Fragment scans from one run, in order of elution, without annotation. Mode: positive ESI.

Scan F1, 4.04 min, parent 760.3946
110.0701 = 12
136.0756 = 21
147.0745 = 16
187.1032 = 19
213.0851 = 12
213.1195 = 10
214.1158 = 11
229.1520 = 11
242.1464 = 14
244.1189 = 11
245.1208 = 11
258.1208 = 12
263.1370 = 14
294.1363 = 20
392.1769 = 11
408.1884 = 22
472.2473 = 12
503.2266 = 14
614.3243 = 12
626.3317 = 11
651.2785 = 11
668.2930 = 100
668.3648 = 20
669.2968 = 50
670.3089 = 15
739.4069 = 16
741.3660 = 11
758.4673 = 12

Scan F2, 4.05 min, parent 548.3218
86.0963 = 7
110.0677 = 4
120.0823 = 5
129.0988 = 6
132.0982 = 4
136.0751 = 7
147.0787 = 5
183.1463 = 7
185.0891 = 8
185.1264 = 12
202.0819 = 7
211.1467 = 7
217.1315 = 5
229.1536 = 100
230.1572 = 12
245.1266 = 5
256.1622 = 4
273.1163 = 6
279.1331 = 8
298.1711 = 15
315.1620 = 4
316.1854 = 11
320.1563 = 9
370.2071 = 4
439.2270 = 4
440.2151 = 5
457.2388 = 13
526.3174 = 11

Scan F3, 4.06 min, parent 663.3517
86.0908 = 13
120.0784 = 18
129.0996 = 25
136.0748 = 18
173.1297 = 16
185.1639 = 39
186.1188 = 14
187.1071 = 38
187.1422 = 12
203.0963 = 12
213.1573 = 100
214.1602 = 20
215.1023 = 40
215.1351 = 12
229.1151 = 12
235.1412 = 19
237.1311 = 20
243.1302 = 20
263.1357 = 18
302.1480 = 23
312.1918 = 14
312.2314 = 39
325.1840 = 12
328.1870 = 28
339.2000 = 18
447.2878 = 15
457.2183 = 15
478.2315 = 17

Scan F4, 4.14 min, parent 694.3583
129.0997 = 10
136.0646 = 5
159.1118 = 100
160.1144 = 7
161.1073 = 3
183.1459 = 5
187.1062 = 77
188.1112 = 6
199.1107 = 7
200.1111 = 4
211.1555 = 4
213.1607 = 3
217.1153 = 28
218.1274 = 4
229.1615 = 5
231.0969 = 4
242.1128 = 4
242.1499 = 5
274.1616 = 3
283.1468 = 3
284.1218 = 4
300.1787 = 4
301.1145 = 4
301.1467 = 16
302.1630 = 5
314.1324 = 4
418.2217 = 4
474.7095 = 3

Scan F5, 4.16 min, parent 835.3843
120.0856 = 10
203.1030 = 6
204.0791 = 6
214.1861 = 5
215.1411 = 7
226.1607 = 6
235.1224 = 10
242.1648 = 6
244.1242 = 7
263.1375 = 100
264.1319 = 18
266.1425 = 6
311.1124 = 6
327.1668 = 13
328.1701 = 5
330.1618 = 5
350.1605 = 10
388.1854 = 12
407.1828 = 8
412.7104 = 6
426.2300 = 6
430.2040 = 5
483.2627 = 6
645.4185 = 7
650.3138 = 6
668.3204 = 6
762.4251 = 9
833.4496 = 8

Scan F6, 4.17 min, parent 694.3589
110.0630 = 8
129.1023 = 33
147.0752 = 8
159.1123 = 100
160.1211 = 26
183.1488 = 10
184.1490 = 9
187.1074 = 56
188.1070 = 13
201.1169 = 12
217.1158 = 38
226.1157 = 10
227.1797 = 9
229.1494 = 24
230.1486 = 7
233.1745 = 12
237.1447 = 10
243.1720 = 11
256.1325 = 11
270.1432 = 8
279.1300 = 7
282.2185 = 7
301.1533 = 27
302.1000 = 8
344.1812 = 7
352.1783 = 8
371.2424 = 9
374.1954 = 8

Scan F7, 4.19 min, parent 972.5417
245.1266 = 4
246.1437 = 9
257.1234 = 10
344.1905 = 7
345.1872 = 4
352.1968 = 4
353.1797 = 16
354.1760 = 4
370.2044 = 19
371.2189 = 5
465.2791 = 9
466.2673 = 12
472.2486 = 3
483.2865 = 22
484.2910 = 5
490.2617 = 100
491.2670 = 28
492.2704 = 4
603.3439 = 7
673.3483 = 3
727.4030 = 4
809.4487 = 3
826.4838 = 9
827.4949 = 4
954.5340 = 5
955.5394 = 4
970.5539 = 4
972.5412 = 37

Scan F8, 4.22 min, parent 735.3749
136.0743 = 86
137.0812 = 25
159.1087 = 15
187.1075 = 13
203.1108 = 17
207.0686 = 12
217.1200 = 33
223.1051 = 67
226.1542 = 13
227.0933 = 11
229.1547 = 43
233.0862 = 23
243.1305 = 12
251.1010 = 100
261.1324 = 13
283.1363 = 13
301.1510 = 21
325.1889 = 11
332.1606 = 44
333.1591 = 11
350.1730 = 14
362.2040 = 14
396.1871 = 11
413.2336 = 14
464.2140 = 16
618.3204 = 28
640.3104 = 19
644.0167 = 16

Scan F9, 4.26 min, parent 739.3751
216.0991 = 8
240.0918 = 7
242.1453 = 10
243.1056 = 14
243.1349 = 10
244.1102 = 5
257.1224 = 8
260.1595 = 10
344.1541 = 14
357.1747 = 5
359.1646 = 11
367.1722 = 5
374.2073 = 18
470.2082 = 6
472.2146 = 12
480.2733 = 5
487.2283 = 14
488.2330 = 7
521.2781 = 5
600.2862 = 13
601.2944 = 11
602.3024 = 8
618.3257 = 100
619.3299 = 39
620.3259 = 6
731.4161 = 16
732.4109 = 10
733.4156 = 5

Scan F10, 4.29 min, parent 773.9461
126.0214 = 5
337.2472 = 3
355.2618 = 3
462.2684 = 25
463.2685 = 6
480.2767 = 100
481.2812 = 32
482.2783 = 9
498.2881 = 24
499.2878 = 8
516.2965 = 10

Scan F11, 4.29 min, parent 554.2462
85.0449 = 8
86.0988 = 11
101.0718 = 9
104.1029 = 8
110.0680 = 13
120.0778 = 12
121.0882 = 7
126.0150 = 9
169.0939 = 7
169.1373 = 8
184.0678 = 7
197.1266 = 8
199.1514 = 10
210.1252 = 9
217.1418 = 13
239.1164 = 12
240.1039 = 19
242.1517 = 11
256.1243 = 8
257.1174 = 7
353.1685 = 7
370.2039 = 9
465.2592 = 7
480.2947 = 11
518.2288 = 18
536.2466 = 39
537.2347 = 8
554.2426 = 100

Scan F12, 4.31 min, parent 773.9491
126.0240 = 7
337.2510 = 4
462.2590 = 21
463.2716 = 7
480.2814 = 100
481.2727 = 30
482.2798 = 11
498.2787 = 32
499.2890 = 9
516.2952 = 9

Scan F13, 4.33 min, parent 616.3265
120.0809 = 10
198.1217 = 9
217.1326 = 17
226.1195 = 42
227.1236 = 9
242.1498 = 35
243.1095 = 25
243.1377 = 36
245.1299 = 16
260.1600 = 16
339.1696 = 13
354.1771 = 71
355.1826 = 15
357.1797 = 15
359.1700 = 36
374.2072 = 22
376.1976 = 17
470.2019 = 12
487.2313 = 29
488.2288 = 9
501.2460 = 57
502.2492 = 17
586.3381 = 24
587.3302 = 10
597.3068 = 12
601.2994 = 22
602.3022 = 13
614.3319 = 100

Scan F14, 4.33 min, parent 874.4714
126.0242 = 6
207.0597 = 3
242.1496 = 5
260.1547 = 6
354.1816 = 4
355.2682 = 4
357.1733 = 5
374.2038 = 13
376.1987 = 4
462.2659 = 10
480.2796 = 35
481.2777 = 9
498.2864 = 7
501.2418 = 7
516.2907 = 4
538.2833 = 4
597.3067 = 4
601.3050 = 3
614.2548 = 8
614.3344 = 100
615.3325 = 24
616.2416 = 4
616.3412 = 17
617.3505 = 4
617.8183 = 4
618.3251 = 97
619.3308 = 26
620.3217 = 8

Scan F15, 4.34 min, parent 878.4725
226.1198 = 12
243.1046 = 15
245.1226 = 8
260.1572 = 8
354.1761 = 18
357.1758 = 12
359.1685 = 30
360.1664 = 9
374.2050 = 17
376.2005 = 9
390.1732 = 7
441.2055 = 8
462.2664 = 8
480.2778 = 18
487.2239 = 19
488.2323 = 9
501.2438 = 16
502.2512 = 13
586.3301 = 14
601.2899 = 13
614.3315 = 43
615.3359 = 22
618.3225 = 100
619.3247 = 49
620.3268 = 16
747.4410 = 7
876.4471 = 8
878.4752 = 14

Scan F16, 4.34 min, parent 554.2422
120.0397 = 5
120.0830 = 8
126.0173 = 14
129.1015 = 13
148.0069 = 6
173.1301 = 10
181.1820 = 6
183.1157 = 12
187.1066 = 5
223.1550 = 6
226.1135 = 6
227.1809 = 6
240.0828 = 6
245.1271 = 9
291.1898 = 5
296.1291 = 6
336.2022 = 6
337.2585 = 5
386.2406 = 6
462.2658 = 6
500.2191 = 15
518.1528 = 7
518.2224 = 16
534.2271 = 6
536.2372 = 54
537.2300 = 13
538.2655 = 6
554.2449 = 100

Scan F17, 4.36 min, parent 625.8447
120.0814 = 5
136.0749 = 7
165.0519 = 10
182.0800 = 13
183.0846 = 4
213.1202 = 5
217.1319 = 40
218.1395 = 6
226.1157 = 7
245.1273 = 37
246.1303 = 6
257.1245 = 5
325.1844 = 7
329.1486 = 20
330.1497 = 6
353.1810 = 4
358.1698 = 4
426.2008 = 100
427.2027 = 26
428.2004 = 5
539.2880 = 12
540.2870 = 5
582.2906 = 4
599.3170 = 11
614.3368 = 6
622.0262 = 34
623.0316 = 66
624.0304 = 17

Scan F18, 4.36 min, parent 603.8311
86.0942 = 31
101.0700 = 37
120.0824 = 64
133.0607 = 14
136.0804 = 35
166.0854 = 100
181.0991 = 24
183.1417 = 30
186.0910 = 36
211.1407 = 33
226.1227 = 14
254.1470 = 16
271.1750 = 58
275.1038 = 16
279.1689 = 89
280.1767 = 18
292.1269 = 75
299.1715 = 72
300.1670 = 17
339.1873 = 34
420.1876 = 57
421.1868 = 14
450.2327 = 15
464.2506 = 15
500.2274 = 18
509.3038 = 47
577.3311 = 21
602.3229 = 13

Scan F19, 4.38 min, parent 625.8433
86.0964 = 5
120.0808 = 5
129.1040 = 6
136.0746 = 6
165.0535 = 6
182.0807 = 10
213.1226 = 8
217.1342 = 22
226.1125 = 3
245.1256 = 14
246.1295 = 4
329.1467 = 12
343.1965 = 3
370.2095 = 3
385.1817 = 4
426.2039 = 37
427.2000 = 11
488.2872 = 3
599.3053 = 4
618.3253 = 4
622.0277 = 40
622.0991 = 5
623.0301 = 100
624.0325 = 17

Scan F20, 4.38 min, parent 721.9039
116.0662 = 6
215.1305 = 8
216.0957 = 11
242.1479 = 14
243.1341 = 11
245.1283 = 9
257.1555 = 7
260.1497 = 9
261.1626 = 6
314.1344 = 7
330.1678 = 12
332.1724 = 9
347.1925 = 19
349.1955 = 9
363.1601 = 12
370.1882 = 7
370.2058 = 8
371.2130 = 7
385.1833 = 7
442.2067 = 10
460.2251 = 8
494.2520 = 8
527.2567 = 6
591.3079 = 100
592.3008 = 30
593.3125 = 6
626.3245 = 10
704.4017 = 9

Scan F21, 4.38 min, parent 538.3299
110.0538 = 8
110.0708 = 11
120.0844 = 9
131.1187 = 29
148.0049 = 100
166.0563 = 17
183.1474 = 13
197.0815 = 9
211.1401 = 20
223.1539 = 12
229.1662 = 11
242.1474 = 34
243.1386 = 9
244.1331 = 10
269.1574 = 30
270.1612 = 8
298.1752 = 8
324.1572 = 8
325.2163 = 10
368.2303 = 20
385.2138 = 22
395.2463 = 9
411.2523 = 19
484.2479 = 10
502.2574 = 23
518.2488 = 14
520.2578 = 19
536.2662 = 27

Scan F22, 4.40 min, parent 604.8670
120.0820 = 30
131.1177 = 23
183.1470 = 22
211.1469 = 40
214.1534 = 29
217.1409 = 33
225.1229 = 34
242.1494 = 100
243.1212 = 25
245.1249 = 26
257.1235 = 23
260.1591 = 45
298.1756 = 26
342.2352 = 64
355.2348 = 32
359.1680 = 46
370.2083 = 77
374.1965 = 32
429.2503 = 26
483.2834 = 81
487.2245 = 46
542.3214 = 22
553.3060 = 24
568.3949 = 21
570.3440 = 26
596.3779 = 37
597.3756 = 30
601.3014 = 36

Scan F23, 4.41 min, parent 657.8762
120.0782 = 10
216.0944 = 16
217.1337 = 13
227.1730 = 25
242.1494 = 28
243.1342 = 16
244.1080 = 11
245.1308 = 13
260.1611 = 15
300.1920 = 20
317.2092 = 10
320.1628 = 100
321.1629 = 20
331.1755 = 7
332.1662 = 8
340.2577 = 11
347.1906 = 12
353.1812 = 8
355.2327 = 7
368.1619 = 9
387.2271 = 8
433.2488 = 15
460.2192 = 9
483.2900 = 8
498.2700 = 11
591.3132 = 58
592.3217 = 26
611.3506 = 27

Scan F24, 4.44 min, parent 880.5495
183.1506 = 6
211.1441 = 8
229.1567 = 27
242.1499 = 28
298.1766 = 38
299.1805 = 9
316.1883 = 22
317.1882 = 6
327.2391 = 11
339.2036 = 6
355.2335 = 20
356.2375 = 7
411.2638 = 6
452.2872 = 15
508.3189 = 6
526.3250 = 100
527.3287 = 28
528.3353 = 6
539.3191 = 18
565.3703 = 12
618.3268 = 13
624.4144 = 8
634.4017 = 7
639.4078 = 10
652.4051 = 61
653.4074 = 21
654.4112 = 7
880.5548 = 49

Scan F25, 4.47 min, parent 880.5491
183.1501 = 7
211.1438 = 10
229.1557 = 24
242.1495 = 29
280.1671 = 7
298.1769 = 50
299.1801 = 7
316.1847 = 32
327.2400 = 11
355.2334 = 26
356.2452 = 8
411.2592 = 7
424.2571 = 6
452.2842 = 17
526.3259 = 100
527.3274 = 34
528.3344 = 8
537.3803 = 6
539.3181 = 19
565.3791 = 15
618.3254 = 16
619.3340 = 6
624.4023 = 6
634.3960 = 10
639.4000 = 9
652.4048 = 54
653.4102 = 23
880.5525 = 44

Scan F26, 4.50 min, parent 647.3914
102.0553 = 4
129.1062 = 4
187.1406 = 6
201.1226 = 4
211.1419 = 4
229.1537 = 100
230.1569 = 11
260.1039 = 5
280.1617 = 5
298.1774 = 11
313.1916 = 5
316.1892 = 14
317.1873 = 3
366.2159 = 3
384.2209 = 4
526.3301 = 9
527.3219 = 4
542.2899 = 6
639.4100 = 4
644.0168 = 3

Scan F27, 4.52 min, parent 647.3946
86.0959 = 4
102.0532 = 4
129.0995 = 10
136.0739 = 6
183.1456 = 6
185.0906 = 3
187.1410 = 5
197.1344 = 5
200.1039 = 6
211.1435 = 5
229.1543 = 100
230.1559 = 23
243.1365 = 4
251.1409 = 3
260.1049 = 4
296.1663 = 3
298.1743 = 7
299.1781 = 3
302.1545 = 4
313.1796 = 4
316.1857 = 23
317.1933 = 4
438.2742 = 4
456.2747 = 4
526.3228 = 14
527.3240 = 7
542.2902 = 3
644.0016 = 3

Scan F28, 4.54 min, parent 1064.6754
229.1539 = 5
298.1848 = 4
313.1888 = 4
316.1827 = 5
355.2314 = 4
381.2570 = 4
398.2802 = 7
411.2678 = 5
426.2728 = 23
427.2818 = 8
511.3551 = 7
526.3288 = 100
527.3331 = 33
539.3564 = 41
540.3625 = 13
636.4101 = 4
636.4448 = 4
637.4082 = 4
639.4151 = 13
723.4434 = 4
749.5085 = 8
750.5026 = 6
818.5239 = 5
819.5243 = 3
836.5240 = 29
837.5344 = 16
838.5443 = 4
1064.6777 = 50

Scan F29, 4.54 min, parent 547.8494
86.0973 = 10
136.0770 = 9
146.0623 = 5
157.0955 = 5
183.1505 = 6
185.0903 = 6
185.1289 = 5
187.1483 = 6
193.1009 = 4
196.0888 = 5
201.1214 = 4
211.1449 = 8
215.1426 = 10
229.1557 = 100
230.1138 = 5
230.1593 = 15
231.1524 = 4
242.1522 = 4
263.1372 = 4
280.1729 = 7
298.1729 = 8
312.1922 = 7
316.1955 = 13
317.1950 = 9
343.1995 = 12
428.2919 = 14
456.2848 = 20
508.3255 = 5

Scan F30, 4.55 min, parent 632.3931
183.1498 = 3
185.0927 = 5
200.1028 = 3
229.1554 = 100
230.1604 = 13
280.1631 = 6
296.1666 = 3
298.1780 = 12
313.1870 = 4
316.1886 = 19
317.1927 = 4
367.1980 = 3
384.2253 = 4
426.2090 = 5
512.2869 = 7
526.3257 = 16
527.3260 = 4
597.3716 = 3
625.3663 = 10
626.3721 = 3

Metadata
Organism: Mus musculus
Mass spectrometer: maXis
Preparation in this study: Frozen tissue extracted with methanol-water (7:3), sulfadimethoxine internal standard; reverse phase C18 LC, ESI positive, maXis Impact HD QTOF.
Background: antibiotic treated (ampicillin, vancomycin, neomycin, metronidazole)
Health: healthy
Extract: methanol-water (7:3)
Method: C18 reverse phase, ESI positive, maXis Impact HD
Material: stomach
Treatment: vehicle gavage
Data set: Antibiotic Mice All Tissue
